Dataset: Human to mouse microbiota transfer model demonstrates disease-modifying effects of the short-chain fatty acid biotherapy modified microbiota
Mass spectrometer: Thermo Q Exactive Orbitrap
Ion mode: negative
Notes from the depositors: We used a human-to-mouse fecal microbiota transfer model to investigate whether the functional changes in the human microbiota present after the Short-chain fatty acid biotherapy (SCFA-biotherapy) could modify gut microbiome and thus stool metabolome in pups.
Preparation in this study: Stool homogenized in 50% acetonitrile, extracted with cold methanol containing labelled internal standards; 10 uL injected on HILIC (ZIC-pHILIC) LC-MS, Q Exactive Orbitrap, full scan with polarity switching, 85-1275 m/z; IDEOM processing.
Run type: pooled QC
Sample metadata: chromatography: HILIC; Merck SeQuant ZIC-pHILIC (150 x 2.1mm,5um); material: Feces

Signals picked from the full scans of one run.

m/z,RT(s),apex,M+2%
106.0408,55,1.5e6,-
106.0408,98,1.0e6,-
106.0408,126,8.8e5,-
106.0408,154,9.2e5,-
740.4931,176,1.1e6,12
713.4722,177,9.3e5,47
90.0605,180,6.9e5,-
1009.7451,182,5.2e5,-
92.7274,182,4.5e5,-
795.5155,183,4.4e6,-
393.7679,183,2.7e6,-
823.5460,183,1.8e6,27
799.5445,183,1.4e6,-
821.5294,183,1.3e6,-
86.1743,183,7.4e5,-
417.2622,183,6.8e5,-
418.2691,183,5.4e5,-
418.7743,183,4.7e5,-
773.5320,184,2.5e7,-
747.5167,184,2.2e7,13
775.5465,184,1.5e7,11
404.7600,184,3.1e6,-
743.4848,184,1.9e6,-
767.4837,184,1.7e6,-
85.9503,184,1.4e6,-
465.3035,184,1.2e6,-
806.4949,184,1.2e6,-
832.5097,184,1.2e6,-
793.4982,184,1.1e6,-
719.4855,184,1.1e6,33
1011.7607,184,9.5e5,-
86.0618,184,6.4e5,-
757.4951,184,4.1e5,-
810.5273,184,2.0e7,24
788.5426,184,1.4e7,12
771.5164,184,1.3e7,-
786.5274,184,1.2e7,-
834.5271,184,9.4e6,-
745.5010,184,7.6e6,-
836.5407,184,7.2e6,-
